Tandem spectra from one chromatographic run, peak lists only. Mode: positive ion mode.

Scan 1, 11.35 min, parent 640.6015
186.2021 4
196.1226 100
197.1375 13
214.1102 49
215.1120 6
268.1188 3
314.1335 3
427.2226 31
428.2553 6
445.1734 8
527.2448 34
528.2467 10
612.2813 21
613.2267 6

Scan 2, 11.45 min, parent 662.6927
218.1835 6
336.1503 63
337.2122 9
338.0905 3
354.2166 6
449.2255 27
450.2482 9
451.2406 2
549.2308 100
550.2374 36
551.2136 5

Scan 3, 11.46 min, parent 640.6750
186.0998 12
196.1082 100
197.0968 9
214.0957 66
215.2313 3
314.1074 5
427.2530 34
428.2593 10
445.1289 3
498.9913 4
527.2575 35
528.2698 6
612.2767 25
613.1763 6

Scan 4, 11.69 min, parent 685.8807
196.1066 9
214.1303 3
427.3286 3
429.0478 7
444.9829 3
527.1951 4
612.2640 2
640.3195 100
641.2616 33
642.2694 7
666.7035 10
667.5161 5
668.3091 2
668.7379 3

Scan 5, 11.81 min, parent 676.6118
218.1117 8
336.1487 57
337.1815 17
350.1854 30
351.1642 10
354.1982 7
449.2666 14
463.2800 29
464.2752 8
549.2686 52
550.2505 17
563.2667 100
564.2817 43
565.2322 8

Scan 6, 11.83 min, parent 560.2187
332.0583 19
348.2159 12
375.2769 11
383.3849 10
391.2596 47
393.3463 25
399.2138 11
401.2227 29
409.3235 18
427.2519 62
428.2449 25
490.2525 10
542.2070 100
543.1913 26

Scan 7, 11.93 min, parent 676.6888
218.0820 11
336.1643 54
337.1620 19
350.1818 29
351.1309 7
354.2085 9
449.2442 12
463.2430 29
464.2742 10
549.2355 41
550.2032 14
563.2699 100
564.2380 42
565.3034 9

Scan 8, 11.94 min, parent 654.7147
196.0991 77
197.1215 7
210.1475 100
214.0800 41
228.1208 19
229.0878 7
427.1843 9
441.2276 23
445.1591 6
527.2456 15
528.2514 7
541.2926 30
626.3165 25
627.2225 7

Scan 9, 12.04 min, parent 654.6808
196.1195 81
197.1441 12
210.1592 100
211.1829 9
214.1147 45
228.1144 23
427.2318 17
441.2281 29
442.2718 9
527.2683 21
528.3002 9
541.2257 31
542.2799 14
626.3076 17

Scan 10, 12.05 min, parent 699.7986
196.1307 5
210.1517 11
214.1270 5
228.1450 3
441.2404 3
541.3171 2
626.3285 3
653.8428 3
654.3309 100
655.2848 37
656.3028 7
681.3002 3

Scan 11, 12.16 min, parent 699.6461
196.1049 8
210.1395 5
211.0991 4
349.2417 3
350.1989 6
367.2535 8
368.2319 5
541.3031 4
654.3138 100
655.3231 37
656.2411 4
679.3085 6
680.4222 12
681.2982 10

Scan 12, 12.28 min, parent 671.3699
236.0542 9
278.0836 6
279.0746 2
295.0823 7
299.0176 12
300.0375 2
310.1021 100
311.0816 35
312.0627 3
341.0536 42
341.7802 2
342.0909 6
353.1853 5

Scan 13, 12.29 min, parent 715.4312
550.7717 8
623.3648 5
640.3096 31
641.4150 15
642.3886 3
666.2422 3
668.3620 4
669.3401 5
695.4638 7
696.3804 100
696.8116 14
697.3212 50
698.2037 12
698.4120 4

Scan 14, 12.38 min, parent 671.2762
210.1765 12
211.1515 6
236.0391 5
295.0399 5
299.0615 7
310.0490 100
311.0607 34
339.0669 5
341.0356 36
342.0227 5
353.1819 10
654.3577 5
655.2275 6
669.3591 10

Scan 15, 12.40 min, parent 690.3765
232.1375 10
336.1616 34
337.1306 8
350.1942 61
351.2150 18
354.1425 5
368.1538 8
463.2401 26
464.2406 9
477.2582 16
563.2529 100
564.2258 32
577.2628 66
578.2535 21

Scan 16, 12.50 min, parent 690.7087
232.1644 11
336.1755 30
337.1428 10
350.1818 70
351.1765 17
368.2104 11
463.2315 22
464.2186 10
477.2555 13
563.2571 100
564.2648 34
565.2504 8
577.2505 61
578.2760 23

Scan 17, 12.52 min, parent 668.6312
196.1355 19
200.1150 5
210.1696 100
211.2004 12
214.0993 16
228.1432 37
229.1038 5
441.2257 15
455.2709 8
459.1502 5
541.2949 30
542.1996 10
555.2251 11
640.3549 10

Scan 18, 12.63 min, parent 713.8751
210.1516 12
211.1610 2
441.2582 3
541.2513 6
667.6384 3
668.3280 100
668.8564 2
669.2988 40
670.3506 9

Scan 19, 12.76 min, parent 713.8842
210.1160 15
283.2649 4
383.2788 7
459.1942 4
667.4840 3
668.3194 100
669.3002 36
670.3495 4
694.4534 4
695.5745 4
696.3250 4
696.7041 6
697.3668 5
711.4189 5

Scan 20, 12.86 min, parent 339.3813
171.1461 4
199.0895 5
213.1712 8
227.1497 7
237.2541 5
241.1023 8
251.2764 6
255.1627 9
269.2600 6
283.2510 5
303.2971 42
304.3423 10
321.2870 100
322.2893 23

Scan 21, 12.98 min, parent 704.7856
232.1284 8
350.1620 48
351.1358 16
352.1927 3
364.1930 4
368.1917 8
477.2311 20
478.3004 9
577.2725 100
578.2760 41
579.2115 9
591.2738 5
686.3932 3
702.4167 13

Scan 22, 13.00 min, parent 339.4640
123.1373 40
222.2408 44
227.2603 28
233.9907 32
267.0999 29
268.0367 36
293.1977 55
296.8264 30
303.3322 100
304.2973 56
320.1506 37
321.1461 91
321.3320 27
322.1661 68

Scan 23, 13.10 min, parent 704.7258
232.0676 15
250.0858 4
268.1641 2
350.1526 72
351.1872 24
352.1462 2
368.1816 15
477.2199 27
478.2371 7
495.3000 3
577.2686 100
578.2188 36
579.2628 9

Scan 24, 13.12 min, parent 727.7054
210.1429 20
211.1744 4
228.1167 7
341.1996 2
455.2469 3
555.2833 6
682.3445 100
683.3424 33
684.3029 5

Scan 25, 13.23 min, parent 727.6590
210.1674 22
228.0905 8
397.2052 17
443.1481 8
567.3550 81
681.9015 12
682.3176 100
683.3744 59
691.3530 8
707.4958 11
708.4351 8
709.0532 11
709.2693 9
725.4237 29

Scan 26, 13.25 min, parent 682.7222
210.1895 37
228.1814 18
283.3472 17
355.0495 15
429.0193 100
523.2972 37
597.2361 18
645.4005 17
663.1976 28
664.4373 25
665.3108 28
666.4423 29
666.6532 29
680.5573 20

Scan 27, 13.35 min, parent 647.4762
235.0239 8
329.1240 10
347.2043 19
385.1838 25
386.2031 10
441.2625 100
442.2466 31
591.3633 35
592.3042 17
601.1834 12
627.3447 9
629.2737 45
630.3188 16
645.4045 26

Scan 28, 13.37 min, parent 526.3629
270.2869 73
272.3074 12
283.2472 100
284.2072 26
297.3050 15
301.1222 17
327.1284 62
339.2158 13
506.3526 14
507.3334 35
508.3133 21
509.2362 27
510.3483 17
524.5613 15

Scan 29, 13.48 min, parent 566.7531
254.1257 5
303.0843 3
341.2986 66
342.3040 14
360.1980 3
387.2211 100
387.7190 33
388.2041 27
388.6996 11
389.2298 8
415.1586 5
436.2502 3
507.2471 5
509.1527 3

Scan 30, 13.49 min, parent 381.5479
165.0213 29
191.9903 37
253.9929 76
280.2194 100
288.7716 67
296.2716 80
327.2091 34
338.3560 30
339.1126 36
340.9908 59
345.4022 88
363.0840 41
364.1326 66
365.0090 35

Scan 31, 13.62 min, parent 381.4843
195.0507 19
214.2406 18
243.9163 19
260.0885 17
317.2722 21
321.0217 20
339.1271 100
340.2866 17
353.1364 23
358.7141 17
359.9654 21
363.1863 30
377.0579 20
379.2179 32

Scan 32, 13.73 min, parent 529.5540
270.3110 43
271.1804 54
283.3409 67
349.1353 47
417.2054 52
448.1997 38
449.2293 69
473.3965 42
483.2745 89
485.1808 56
510.2764 40
511.2614 100
512.5640 39
513.2819 64

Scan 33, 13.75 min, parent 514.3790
233.1177 25
256.2475 34
283.2081 46
313.1908 22
327.1906 32
343.1375 29
357.1857 15
458.0623 25
471.1141 17
495.3115 38
496.3007 33
497.0313 15
497.2644 14
512.3814 100

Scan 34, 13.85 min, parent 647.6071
235.0082 8
291.0609 5
329.1409 15
347.1946 18
348.1385 6
385.1784 34
386.1999 10
441.2744 100
442.2427 21
535.2185 6
591.3141 49
592.2929 14
630.4249 8
645.4032 12

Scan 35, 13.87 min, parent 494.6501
240.1454 9
242.2642 20
265.1346 10
270.3259 100
283.1807 9
298.3251 18
339.2307 7
365.2438 7
381.1574 8
449.2210 30
451.3045 8
461.2358 14
477.2505 20
478.2412 7

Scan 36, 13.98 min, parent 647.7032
234.9591 7
291.0928 9
329.1703 11
347.1821 11
385.1753 30
386.2123 8
441.2414 100
442.2776 34
443.2829 9
535.3239 8
591.3081 57
592.3157 23
593.2740 8
630.3807 7

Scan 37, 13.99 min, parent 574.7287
259.3198 10
276.2974 20
277.2423 8
280.2647 22
281.2291 7
376.3287 7
394.3120 7
474.1516 7
495.3661 6
538.4460 51
539.4516 18
556.4402 100
557.4695 42
558.5024 11

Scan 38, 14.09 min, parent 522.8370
268.2361 3
271.3402 14
298.3468 100
299.3719 15

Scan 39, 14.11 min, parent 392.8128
113.1551 11
149.0354 100
150.0454 9
167.0109 19
195.1392 3
246.9804 3
259.8910 6
268.1990 5
279.0808 36
280.0397 6
281.1437 6
282.1703 4
305.1431 5
375.3835 3

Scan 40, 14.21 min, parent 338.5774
121.1625 7
128.1223 6
135.1286 11
149.1036 7
163.1826 8
177.1640 7
191.1347 6
226.2254 12
233.2715 7
240.2422 9
303.3163 96
304.2999 19
321.3093 100
322.3468 19

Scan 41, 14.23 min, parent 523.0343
255.1517 9
268.3119 9
270.3321 93
271.2654 16
298.3316 100
299.2965 21
322.1481 8
323.1454 10
349.1866 7
351.2487 13
477.3523 19
479.2549 9
505.3563 11
507.3546 9

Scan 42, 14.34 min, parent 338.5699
121.1502 6
135.1067 7
149.1090 14
163.1664 10
177.1726 9
198.1711 7
205.1495 5
219.1912 7
254.2125 6
268.2019 7
303.3538 98
304.3216 28
321.2960 100
322.3257 20

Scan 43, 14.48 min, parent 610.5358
268.9422 10
269.9257 3
284.9430 11
285.9543 3
355.0198 100
356.0252 28
357.0333 16
371.0495 3
590.5908 14
591.5806 31
592.6135 6
593.5228 2

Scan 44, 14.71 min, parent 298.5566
154.0216 18
160.8345 21
171.1406 48
212.8032 32
221.2408 17
240.1467 27
241.0843 19
253.1889 50
256.1695 74
262.1388 19
279.1293 19
280.2495 100
280.9492 23
282.2717 19

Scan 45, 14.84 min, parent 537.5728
197.0859 10
255.1443 100
256.1193 9
392.0181 5
393.2281 8
425.1770 12
437.1436 6
491.2928 31
492.3388 9
493.3199 17
497.1984 62
518.3068 6
519.3394 6
521.2679 6

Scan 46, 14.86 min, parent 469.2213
283.1138 66
311.1642 32
327.1905 31
339.1303 78
355.0564 31
399.2444 34
412.2382 32
423.2690 34
425.2773 35
427.1335 33
450.5004 41
451.2682 100
452.2939 46
467.4000 95

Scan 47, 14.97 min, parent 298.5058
125.1159 36
198.9462 43
224.1470 57
228.2720 37
241.0531 48
243.2716 32
250.7956 48
252.0733 43
252.7722 26
254.9594 41
255.2695 33
256.2979 42
279.0611 58
280.0082 100

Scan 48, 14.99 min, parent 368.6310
147.0983 6
173.0937 4
182.9906 4
201.1791 9
267.0686 8
287.2695 4
300.7606 5
307.1996 6
320.9803 8
324.3085 100
325.2344 15
341.0576 6
352.2152 4
354.0532 4

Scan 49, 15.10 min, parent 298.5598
129.0699 96
179.9902 55
193.1779 39
198.0528 67
199.1152 82
200.0254 44
207.0226 50
228.8658 75
235.1155 52
254.9281 100
268.2411 54
270.2753 91
279.1779 82
280.8969 72

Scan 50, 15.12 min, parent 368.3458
149.1888 7
177.0952 5
181.1998 4
219.1882 4
226.1184 4
267.1496 7
268.2313 10
275.2654 7
296.2000 4
324.3629 40
331.3027 51
332.2910 21
349.3392 100
350.3581 17

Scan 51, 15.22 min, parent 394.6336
134.1013 100
135.1179 10
252.1741 5
282.2189 8
308.2603 3
322.2567 31
323.2145 45
324.2728 4

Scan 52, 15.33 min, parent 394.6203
134.1629 100
135.1615 11
211.0403 6
251.1260 9
267.1481 10
268.1621 48
269.1430 17
282.2866 7
309.1787 8
322.2381 26
323.2285 61
335.2137 13
336.2279 6
375.3112 6

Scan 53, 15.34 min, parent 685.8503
358.0549 54
431.1517 70
436.0844 69
497.1776 44
529.2576 27
614.5219 42
639.9598 36
640.2612 92
641.1428 68
668.4858 48
679.1782 30
679.4890 33
680.4288 29
683.3542 100

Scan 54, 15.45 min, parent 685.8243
270.9908 18
369.9992 17
431.0216 34
514.3661 15
515.1782 22
545.3047 17
547.8038 37
557.3032 20
640.2408 100
641.2483 31
642.4016 18
668.6133 34
669.3179 28
684.2312 51

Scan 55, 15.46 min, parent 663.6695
336.1761 2
495.2592 10
496.2537 7
497.2166 3
551.2710 58
552.2617 23
553.2421 4
607.2844 100
608.2916 36
609.3538 5

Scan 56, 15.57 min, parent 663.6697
336.1801 4
489.3536 2
495.2570 13
496.2813 7
549.2433 5
550.4094 2
551.2621 53
552.2472 23
553.2922 4
607.3091 100
607.8787 2
608.2893 39
609.2448 6
661.4642 6

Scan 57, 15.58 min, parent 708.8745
607.3054 23
608.2938 9
663.3879 100
664.3380 43
665.3336 6

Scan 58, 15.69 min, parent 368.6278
131.0860 7
179.0531 5
199.0416 6
256.2369 12
287.2709 6
296.3316 8
312.3291 58
313.2092 8
323.9291 7
324.2831 100
331.0678 7
349.1956 18
351.3343 5
352.3143 8

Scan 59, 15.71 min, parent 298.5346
152.1781 29
154.0218 22
161.0217 20
186.9537 35
197.0837 20
200.2417 67
223.2405 23
252.8665 35
253.0839 48
254.2340 100
263.2095 56
269.1160 87
279.1429 84
280.1094 22

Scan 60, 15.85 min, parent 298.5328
108.9969 70
155.0930 49
177.0609 52
199.9905 73
203.0529 100
226.1156 60
233.2256 68
241.0852 58
252.8033 52
254.1156 68
279.3417 100
281.1779 85
282.2716 84
296.0633 68

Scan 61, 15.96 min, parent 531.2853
195.1145 13
349.1686 34
359.1388 13
403.1352 12
435.3101 15
473.3279 31
475.2378 15
485.3178 12
487.2237 19
493.4158 77
494.3054 42
513.1349 13
515.3007 42
529.3039 100

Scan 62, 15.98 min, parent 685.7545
196.1458 10
405.1461 7
415.1121 9
429.0838 12
430.0165 8
515.3512 12
585.3247 10
639.9015 11
640.2877 93
641.3096 46
667.2966 12
668.3218 12
669.4033 12
683.3822 100

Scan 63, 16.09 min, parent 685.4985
405.1798 7
428.9758 11
515.3296 12
527.3802 7
528.3496 8
546.2845 7
638.6487 8
639.9075 8
640.3212 100
641.2480 15
642.2209 9
671.3968 8
683.3632 69
683.5505 7

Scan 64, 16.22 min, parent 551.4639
256.0403 12
296.2679 9
298.3185 100
299.3518 27
385.3563 10
425.2203 19
505.4603 13
506.1521 13
507.3322 22
533.2831 10
534.1206 8
534.4614 14
535.4088 16
549.4778 29

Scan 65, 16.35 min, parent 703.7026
263.1513 15
285.0619 5
350.1239 4
419.1522 72
420.1661 23
435.2131 6
525.2778 4
569.3297 100
570.3381 28
656.3212 4
658.4891 4
685.3674 9
686.1927 5
701.4550 13

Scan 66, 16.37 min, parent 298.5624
113.9906 22
129.1132 23
158.1157 26
184.1184 18
200.9589 24
245.2405 23
246.2090 37
250.9919 81
253.1519 100
254.0017 90
278.2429 36
279.0851 48
281.2406 26
287.8030 41

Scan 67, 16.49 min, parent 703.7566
263.0147 14
417.1477 14
419.1721 77
503.2079 24
569.3057 100
570.2766 19
577.2730 17
586.4751 13
629.9088 23
656.3321 21
659.4036 20
685.3052 21
686.4371 20
701.4556 73

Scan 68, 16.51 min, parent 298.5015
170.1786 40
177.1413 21
185.0947 41
186.9282 30
237.2076 46
243.0220 26
245.1995 23
252.0533 52
253.1059 28
256.9597 19
264.9280 39
268.1469 100
279.1727 41
280.0530 22

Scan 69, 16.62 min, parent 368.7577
230.9906 3
243.1057 6
244.1174 3
267.1695 4
268.0657 4
280.8985 4
308.1477 3
309.3344 5
311.2430 4
324.3353 100
325.3014 23
326.9592 3
352.3932 6
366.7466 3

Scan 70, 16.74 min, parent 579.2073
280.3035 6
297.2497 11
405.2057 8
407.1797 8
433.1806 6
469.2383 7
519.2682 10
533.2595 8
535.0970 7
535.3295 8
560.2491 12
562.5559 7
577.3760 100
577.6759 6

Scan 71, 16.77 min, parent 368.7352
133.0207 8
173.9282 6
189.2403 5
243.1668 5
257.1608 6
267.1405 5
287.2703 5
294.2503 6
308.2902 4
323.2580 7
324.3119 100
325.2658 17
333.2390 5
351.0442 6

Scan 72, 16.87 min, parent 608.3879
293.1466 7
325.0841 8
337.1157 10
355.0511 43
449.2412 7
462.2945 11
463.1880 11
519.4521 7
549.1773 8
552.2563 14
561.0262 10
563.3201 10
591.0416 8
606.4216 100

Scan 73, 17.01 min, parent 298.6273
154.0218 35
169.0220 86
187.0453 41
199.1502 50
213.1471 43
227.1153 34
233.0854 34
252.7669 75
253.0741 88
254.2715 42
255.1934 100
259.0845 72
262.7216 65
275.9022 85

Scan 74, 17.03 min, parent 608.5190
268.9442 12
355.0391 100
463.3308 17
477.3526 11
495.1804 22
548.4069 10
551.3146 30
561.3320 12
563.2719 13
571.3484 10
589.3846 11
590.3877 14
603.3245 15
606.3850 65

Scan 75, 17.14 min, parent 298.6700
100.0248 16
111.1430 34
200.1153 18
223.1155 21
252.7718 15
253.0690 89
255.1867 26
256.2712 20
270.2907 100
275.1503 26
281.0532 33
281.2792 26
281.7776 20
282.3030 99

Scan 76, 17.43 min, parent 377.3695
171.2031 9
183.1385 10
197.1403 11
211.1830 9
237.1833 11
251.1812 50
252.0944 8
253.2019 26
283.2123 14
293.1919 100
294.1351 8
297.2332 10
307.2200 27
308.8222 10

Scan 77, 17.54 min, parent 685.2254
284.9808 4
355.0128 15
356.0210 4
356.9717 3
359.8965 3
429.0243 84
430.0577 41
431.0534 19
648.5367 10
649.5258 4
666.6173 100
667.5974 52
668.6109 11
683.3798 7

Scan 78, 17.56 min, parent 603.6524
247.1741 37
255.2950 33
265.2207 100
431.3362 39
437.1967 42
445.2208 39
475.1625 36
482.4860 37
557.3453 40
557.7760 43
560.9781 37
581.5908 33
585.3708 81
595.4758 55

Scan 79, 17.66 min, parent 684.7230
268.8884 2
282.3541 3
355.0370 6
356.0298 2
429.0214 26
430.0143 10
430.9900 5
630.5393 2
648.5955 8
649.5718 4
666.6285 100
667.5941 38
668.6091 5

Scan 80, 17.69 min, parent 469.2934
283.1659 46
327.1659 58
328.2311 54
337.1619 61
338.1505 43
339.1755 100
343.1165 67
387.0501 43
420.2513 49
427.2022 69
434.2587 50
446.8596 50
447.9889 49
451.2718 93

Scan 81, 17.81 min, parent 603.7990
265.2582 59
517.4519 44
529.3988 44
563.5886 38
564.0141 52
581.3472 54
582.1508 52
583.1846 49
583.6400 47
584.3070 100
585.5408 44
586.9594 38
587.2831 61
594.6006 93

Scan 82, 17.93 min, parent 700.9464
282.2672 3
646.5950 4
664.5743 17
665.6696 7
682.6141 100
682.9760 5
683.5934 42
684.6487 9

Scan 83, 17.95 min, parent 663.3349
336.1235 6
495.1958 10
549.2484 16
550.2294 4
551.2626 59
552.2545 12
607.2881 100
608.2768 42
621.2798 4
643.8212 5
644.1670 4
647.4240 4
661.3824 7
663.3430 19

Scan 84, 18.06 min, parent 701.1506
282.1832 2
601.5083 3
646.5247 5
647.5520 2
654.3881 4
655.2885 2
661.6968 3
664.5610 7
665.5929 8
680.6782 3
682.6049 100
683.1953 3
683.6080 44
684.5960 10

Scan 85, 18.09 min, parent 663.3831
495.2253 14
496.2297 8
543.3960 14
544.4005 8
549.2590 25
550.2833 8
551.2869 81
552.2235 28
602.4335 7
604.5106 7
607.2933 100
608.3194 50
647.3516 17
653.0988 7

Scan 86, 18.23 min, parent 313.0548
173.1775 31
211.1214 36
227.2338 59
228.1463 58
231.0877 16
243.0864 16
252.9563 19
253.1977 47
267.2092 100
268.1785 42
277.2858 36
293.2533 17
295.1339 42
296.3155 24

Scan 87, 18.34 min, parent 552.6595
359.8917 13
361.8811 100
362.8737 12
471.6675 9
472.6644 7
490.8268 12
492.0157 11
492.2832 9
492.9577 12
493.5312 7
494.6924 9
523.1356 10
523.4335 8
523.7369 8

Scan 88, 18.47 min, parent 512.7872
455.2593 82
471.7046 77
484.6638 72
485.4792 56
485.7614 55
487.1057 82
490.5087 82
491.1249 65
491.3961 59
492.0077 100
492.3901 62
492.9781 81
505.8856 53
506.7618 51

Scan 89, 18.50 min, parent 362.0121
171.9724 29
199.9454 54
201.0261 12
261.9171 56
286.9658 14
289.8835 100
290.8810 21
317.9091 18
333.9893 17
336.2947 10
339.1128 17
342.2261 10
343.1150 13
343.8545 11

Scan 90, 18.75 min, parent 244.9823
145.0219 6
150.9908 11
161.0448 5
172.9911 100
174.0047 9
184.0477 13
186.2405 6
201.9151 12
203.0864 8
203.9283 6
215.0106 14
216.1347 9
217.0829 21
226.8700 6

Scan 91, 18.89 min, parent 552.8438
361.8770 100
362.9131 11
473.3490 8
474.3396 10
474.8256 10
490.6895 11
491.0440 9
491.5200 12
491.9944 14
492.3652 16
492.7242 8
493.0613 12
523.0248 10
523.7563 11

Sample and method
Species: Fungi
Acquired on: amaZon X
Preparation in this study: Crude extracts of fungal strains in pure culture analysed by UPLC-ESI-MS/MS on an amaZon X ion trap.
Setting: root endosphere isolate
Method: UPLC-ESI-MS/MS, amaZon X
Material: crude extract of pure fungal culture
Project: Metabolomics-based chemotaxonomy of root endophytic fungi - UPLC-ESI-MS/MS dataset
